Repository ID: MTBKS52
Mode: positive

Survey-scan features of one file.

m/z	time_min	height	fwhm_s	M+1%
228.205	14.98	1.6e1	5	-
269.077	14.98	1.6e1	3	-
518.473	14.98	1.6e1	4	-
539.201	14.98	2.4e1	8	-
542.226	14.98	2.4e1	4	-
454.433	14.98	2.3e1	5	-
588.555	14.98	2.0e1	2	-
395.378	14.98	1.2e1	4	-
314.289	14.99	5.3e1	5	21
263.242	14.99	3.3e1	6	-
568.585	14.99	1.9e1	7	-
291.624	14.99	1.6e1	6	-
632.626	14.99	1.6e1	4	-
511.510	14.99	1.4e1	5	-
336.336	15.00	4.5e1	6	-
538.543	15.00	2.7e1	11	-
376.329	15.00	2.6e1	4	-
580.228	15.00	2.5e1	6	-
624.650	15.00	1.8e1	4	-
509.494	15.00	1.6e1	14	-
497.480	15.00	1.6e1	3	-
101.967	15.00	9.1e0	7	-
144.991	15.01	3.9e1	4	-
449.274	15.01	3.7e1	9	-
564.557	15.01	2.3e1	4	-
113.521	15.01	1.4e1	5	-
467.290	15.02	5.6e1	9	-
508.498	15.02	2.6e1	7	-
534.508	15.02	2.4e1	10	-
562.542	15.02	2.4e1	4	-
648.641	15.02	2.2e1	9	-
605.590	15.03	1.8e1	6	-
244.898	15.03	1.7e1	10	-
636.650	15.04	2.3e1	4	-
178.996	15.04	1.3e1	3	-
142.993	15.04	3.2e1	14	-
110.023	15.04	2.3e1	13	-
630.578	15.04	1.8e1	3	-
286.915	15.04	1.6e1	3	-
525.537	15.04	1.0e1	6	-
538.531	15.05	3.3e1	6	-
512.533	15.05	1.9e1	5	-
542.587	15.05	1.4e1	4	-
466.270	15.05	1.4e1	3	-
103.960	15.05	1.2e1	5	-
714.691	15.05	9.3e0	4	-
566.570	15.06	2.1e1	2	-
512.523	15.06	2.0e1	10	-
506.479	15.06	1.9e1	7	-
596.616	15.07	2.0e1	3	-
567.591	15.07	1.8e1	4	-
581.230	15.07	1.5e1	5	-
494.817	15.07	1.5e1	7	-
514.539	15.07	1.3e1	5	-
245.887	15.08	5.1e1	9	-
165.996	15.08	4.6e1	24	-
485.296	15.08	4.2e1	3	-
622.638	15.08	2.3e1	4	-
100.962	15.08	2.3e1	14	-
102.132	15.08	2.1e1	21	-
113.523	15.08	1.5e1	10	-
113.972	15.08	1.4e1	9	-
101.972	15.08	1.2e1	11	-
522.512	15.09	2.9e1	12	-
574.536	15.09	1.8e1	5	-
624.635	15.09	1.7e1	5	-
537.525	15.09	1.5e1	5	-
592.580	15.09	2.7e1	8	-
309.317	15.09	2.1e1	3	-
689.151	15.09	1.4e1	3	-
663.673	15.09	1.1e1	5	-
617.599	15.09	1.0e1	3	-
112.114	15.09	1.0e1	6	-
652.704	15.09	9.1e0	4	-
115.970	15.10	5.5e1	33	-
144.985	15.10	4.5e1	4	-
590.569	15.10	2.4e1	10	-
578.585	15.10	2.1e1	6	-
498.511	15.10	1.7e1	5	-
518.485	15.10	1.6e1	10	-
632.614	15.10	1.6e1	4	-
538.209	15.10	1.3e1	4	-
550.552	15.11	3.5e1	5	-
562.543	15.11	2.8e1	5	-
466.440	15.11	1.7e1	6	-
102.092	15.11	1.5e1	8	-
550.544	15.12	3.6e1	8	-
536.530	15.12	3.0e1	8	-
543.214	15.12	2.6e1	3	-
113.966	15.12	1.8e1	3	-
660.665	15.12	1.7e1	6	-
604.580	15.13	2.4e1	3	-
672.642	15.13	1.5e1	6	-
599.509	15.13	1.2e1	3	-
566.581	15.14	2.5e1	5	-
588.558	15.14	2.2e1	11	-
715.217	15.14	2.0e1	5	-
624.647	15.14	1.8e1	4	-
102.511	15.14	1.6e1	6	-
138.987	15.15	3.8e1	4	-
594.598	15.15	2.8e1	5	-
110.021	15.15	1.9e1	8	-
641.141	15.15	1.6e1	6	-
468.457	15.15	1.5e1	12	-
621.630	15.15	1.3e1	5	-
573.515	15.15	1.2e1	4	-
449.279	15.15	3.2e1	8	-
496.501	15.15	2.6e1	9	-
578.577	15.15	2.3e1	4	-
605.589	15.15	1.5e1	5	-
554.571	15.16	2.6e1	6	-
167.995	15.16	1.6e1	8	-
575.536	15.16	1.5e1	4	-
586.539	15.16	1.3e1	3	-
612.548	15.16	1.2e1	3	-
687.156	15.16	1.1e1	4	-
543.209	15.17	2.7e1	6	-
494.481	15.17	2.7e1	7	-
644.636	15.17	2.3e1	5	-
138.983	15.18	3.0e1	5	-
622.633	15.18	2.4e1	11	-
560.534	15.18	2.0e1	11	-
494.826	15.18	1.6e1	7	-
156.997	15.19	2.3e1	7	-
535.513	15.19	1.5e1	5	-
509.489	15.19	1.5e1	3	-
137.970	15.19	1.4e1	8	-
637.313	15.19	1.2e1	6	-
673.682	15.19	1.0e1	3	-
485.297	15.20	3.9e1	9	-
562.537	15.20	3.0e1	4	-
103.964	15.20	1.3e1	4	-
185.993	15.20	1.2e1	5	-
576.561	15.20	3.0e1	5	-
544.496	15.20	1.1e1	5	-
591.277	15.21	4.5e1	6	-
146.985	15.21	2.6e1	4	-
546.515	15.21	2.3e1	7	-
117.965	15.21	2.3e1	13	-
100.959	15.21	1.6e1	5	-
145.961	15.22	4.6e1	21	-
536.533	15.22	3.9e1	6	-
101.512	15.22	3.7e1	37	-
526.545	15.22	2.7e1	11	-
618.603	15.22	2.6e1	12	-
606.613	15.22	2.5e1	6	-
447.257	15.22	2.2e1	8	-
525.532	15.22	1.7e1	3	-
688.680	15.22	1.6e1	4	-
369.321	15.22	1.2e1	5	-
577.567	15.23	1.6e1	4	-
663.667	15.23	1.5e1	4	-
626.584	15.23	1.1e1	3	-
665.690	15.23	1.0e1	2	-
186.991	15.24	5.1e1	12	-
550.540	15.24	4.1e1	4	-
592.591	15.24	3.7e1	4	-
568.588	15.24	3.6e1	11	-
576.551	15.24	3.6e1	7	-
608.615	15.24	3.0e1	7	-
506.472	15.24	2.4e1	7	-
114.019	15.24	2.3e1	41	-
113.519	15.24	1.8e1	3	-
105.960	15.24	1.2e1	8	-
656.617	15.24	1.1e1	3	-
245.890	15.25	4.5e1	14	-
524.520	15.25	3.8e1	11	-
101.014	15.25	3.7e1	8	-
467.286	15.25	3.0e1	4	-
632.618	15.25	2.5e1	6	-
482.483	15.25	2.4e1	7	46
484.490	15.25	1.8e1	6	-
103.967	15.25	1.7e1	5	-
341.904	15.25	1.6e1	3	-
589.247	15.26	4.0e1	5	-
510.517	15.26	3.3e1	4	-
658.641	15.26	2.6e1	5	-
604.593	15.26	2.4e1	4	-
670.630	15.26	1.7e1	4	-
583.610	15.26	1.3e1	3	-
560.521	15.26	2.6e1	8	-
508.287	15.26	2.6e1	3	-
602.570	15.26	2.4e1	8	-
100.015	15.27	6.0e1	33	-
223.998	15.27	5.6e1	8	-
534.522	15.27	3.4e1	5	-
634.653	15.27	2.3e1	7	-
595.606	15.27	2.3e1	4	-
102.129	15.27	1.5e1	7	-
338.349	15.28	3.4e1	18	-
505.253	15.28	2.3e1	4	-
621.633	15.28	2.2e1	6	-
630.615	15.28	1.7e1	4	-
927.249	15.28	1.6e1	4	69
637.300	15.28	1.2e1	5	-
124.967	15.28	1.0e1	7	-
522.519	15.29	3.9e1	7	-
620.627	15.29	3.3e1	5	-
539.533	15.29	2.3e1	9	-
506.482	15.29	2.3e1	6	-
110.022	15.29	2.0e1	3	-
601.557	15.29	1.4e1	4	-
639.142	15.29	1.1e1	6	-
582.223	15.30	2.9e1	4	-
660.648	15.30	2.6e1	4	-
558.501	15.30	1.5e1	12	-
639.668	15.30	1.3e1	3	-
541.550	15.30	1.2e1	3	-
559.141	15.31	4.4e1	3	-
564.564	15.31	3.7e1	4	-
657.282	15.31	1.6e1	3	-
138.984	15.31	3.2e1	8	-
467.282	15.31	1.9e1	4	-
555.585	15.31	1.5e1	8	-
561.140	15.31	1.1e1	4	-
641.272	15.31	1.0e1	3	-
594.608	15.32	3.9e1	6	-
592.579	15.32	3.7e1	5	-
498.513	15.32	2.6e1	6	-
535.513	15.32	1.8e1	4	-
549.522	15.32	1.5e1	5	-
635.648	15.32	1.4e1	2	-
714.684	15.32	1.4e1	7	-
564.555	15.33	3.8e1	11	-
100.962	15.33	1.8e1	6	-
447.271	15.33	1.5e1	4	-
615.593	15.33	1.2e1	4	-
158.975	15.33	1.2e1	6	-
514.531	15.33	9.1e0	5	-
634.632	15.34	3.5e1	3	-
496.492	15.34	3.1e1	5	-
551.547	15.34	2.4e1	3	-
532.494	15.34	2.0e1	3	-
102.132	15.34	1.9e1	4	-
494.487	15.34	1.8e1	4	-
674.657	15.34	1.6e1	4	-
643.599	15.34	1.5e1	5	-
587.547	15.34	1.2e1	5	-
700.673	15.34	1.1e1	5	-
604.580	15.35	3.3e1	14	-
146.985	15.35	2.3e1	6	-
117.967	15.35	2.1e1	7	-
690.697	15.35	1.9e1	3	-
686.663	15.35	1.3e1	4	-
648.661	15.36	2.9e1	4	-
666.687	15.36	1.9e1	4	-
572.513	15.36	1.8e1	6	-
156.996	15.36	1.3e1	4	-
646.638	15.37	2.9e1	8	-
596.619	15.37	2.7e1	5	-
609.614	15.37	1.9e1	5	-
679.695	15.37	1.3e1	5	-
186.985	15.37	4.5e1	13	-
526.539	15.37	3.1e1	6	-
662.666	15.37	2.9e1	10	-
470.470	15.37	1.9e1	4	-
694.682	15.37	1.5e1	4	-
510.500	15.38	3.5e1	3	-
606.603	15.38	3.2e1	8	-
560.536	15.38	2.8e1	4	-
110.023	15.38	2.2e1	5	-
927.248	15.38	2.1e1	3	-
562.548	15.39	3.4e1	5	-
101.011	15.39	2.9e1	8	-
553.552	15.39	2.6e1	3	-
649.655	15.39	1.6e1	6	-
101.971	15.39	1.5e1	3	-
656.630	15.39	1.5e1	5	-
640.687	15.39	1.3e1	8	-
457.366	15.39	1.1e1	5	-
550.551	15.40	4.6e1	13	-
540.562	15.40	3.4e1	8	-
637.639	15.40	2.1e1	5	-
256.918	15.40	1.9e1	7	-
499.524	15.40	1.2e1	3	-
566.569	15.41	4.6e1	21	-
100.964	15.41	2.1e1	8	-
638.666	15.41	1.8e1	4	-
224.995	15.41	1.2e1	4	-
468.466	15.41	1.2e1	5	-
670.641	15.41	1.1e1	3	-
548.523	15.42	3.8e1	7	-
607.594	15.42	2.6e1	4	-
605.586	15.42	1.9e1	3	-
621.625	15.42	1.7e1	3	-
564.560	15.42	4.8e1	3	-
580.576	15.42	3.9e1	5	-
610.631	15.42	3.0e1	4	-
480.459	15.42	2.1e1	6	-
715.205	15.42	1.8e1	5	-
552.552	15.43	5.1e1	5	-
604.592	15.43	3.8e1	5	-
632.616	15.43	3.2e1	12	-
101.014	15.43	2.7e1	10	-
138.984	15.43	2.3e1	9	-
141.001	15.44	6.1e1	10	-
313.281	15.44	5.7e1	5	-
576.559	15.44	4.8e1	6	-
562.553	15.44	4.1e1	4	-
510.510	15.44	3.6e1	4	-
508.490	15.44	3.2e1	7	-
688.684	15.44	2.3e1	5	-
716.219	15.44	1.5e1	7	-
509.487	15.44	1.3e1	4	-
582.604	15.45	2.9e1	5	-
241.889	15.45	1.4e1	5	-
223.999	15.46	5.0e1	5	-
578.567	15.46	4.7e1	3	-
568.587	15.46	3.4e1	4	-
646.639	15.46	2.9e1	11	-
525.519	15.46	2.3e1	7	-
534.522	15.47	3.9e1	5	-
565.564	15.47	3.1e1	6	-
532.492	15.47	2.5e1	6	-
105.960	15.47	9.9e0	5	-
522.515	15.47	3.7e1	9	-
636.653	15.47	3.3e1	3	-
650.653	15.47	2.7e1	6	-
617.597	15.47	1.6e1	3	-
586.530	15.48	2.3e1	5	-
558.514	15.48	2.1e1	4	-
615.584	15.48	9.7e0	5	-
927.260	15.49	1.8e1	6	-
656.623	15.49	1.4e1	3	-
314.279	15.49	1.2e1	5	-
608.623	15.50	4.2e1	3	49
590.584	15.50	3.3e1	5	-
593.600	15.50	3.2e1	6	-
651.660	15.50	1.6e1	4	-
677.679	15.50	1.5e1	2	-
627.554	15.50	9.2e0	3	-
550.538	15.51	5.6e1	12	-
538.546	15.51	5.1e1	6	-
566.576	15.51	4.4e1	2	-
317.290	15.51	1.8e1	6	-
185.992	15.51	9.1e0	6	-
144.988	15.52	6.1e1	31	-
145.965	15.52	4.8e1	4	-
562.546	15.52	4.4e1	4	-
622.634	15.52	3.5e1	12	-
523.521	15.52	2.2e1	7	-
633.632	15.52	1.7e1	3	-
518.477	15.52	1.7e1	5	-
183.970	15.52	1.2e1	5	-
564.552	15.53	4.3e1	6	-
526.544	15.53	3.6e1	6	-
602.575	15.53	3.1e1	7	-
520.491	15.53	3.0e1	5	-
101.509	15.53	2.6e1	4	-
514.551	15.53	1.2e1	3	-
522.507	15.53	3.3e1	3	-
534.504	15.53	3.1e1	6	-
102.132	15.53	2.2e1	11	-
157.092	15.53	1.4e1	4	-
467.279	15.53	1.4e1	4	-
102.095	15.53	1.0e1	7	-
720.764	15.53	9.1e0	5	-
702.689	15.54	1.5e1	8	-
667.703	15.54	1.1e1	3	-
182.968	15.55	5.9e1	4	-
596.617	15.55	3.9e1	6	-
146.988	15.55	3.5e1	3	-
546.513	15.55	2.8e1	4	-
579.573	15.55	2.3e1	6	-
504.476	15.55	1.4e1	3	-
677.657	15.55	1.2e1	3	-
648.650	15.56	3.1e1	4	-
664.680	15.56	3.1e1	8	-
663.679	15.56	2.2e1	6	-
572.517	15.56	1.8e1	6	-
555.573	15.56	1.7e1	6	-
593.276	15.57	3.6e1	4	-
245.887	15.57	3.1e1	4	-
558.514	15.57	2.1e1	5	-
492.456	15.57	1.4e1	8	-
594.288	15.57	1.2e1	4	-
554.583	15.58	4.1e1	6	-
532.501	15.58	2.0e1	8	-
639.173	15.58	1.2e1	4	125
564.560	15.58	5.8e1	3	-
610.630	15.58	3.8e1	3	-
496.495	15.58	3.0e1	7	-
563.550	15.58	2.5e1	6	-
141.961	15.58	1.9e1	5	-
718.739	15.58	1.4e1	5	-
513.523	15.58	1.3e1	5	-
540.553	15.59	4.7e1	4	-
634.639	15.59	4.6e1	18	-
512.528	15.59	3.1e1	6	-
631.608	15.59	1.8e1	8	-
675.676	15.59	1.5e1	6	-
500.539	15.59	1.4e1	2	-
524.520	15.60	4.5e1	8	-
385.351	15.60	2.8e1	4	-
595.606	15.60	2.5e1	4	-
715.200	15.60	2.3e1	12	-
670.605	15.60	1.8e1	6	-
544.497	15.60	1.7e1	5	-
590.574	15.61	4.8e1	15	-
646.628	15.61	3.6e1	6	-
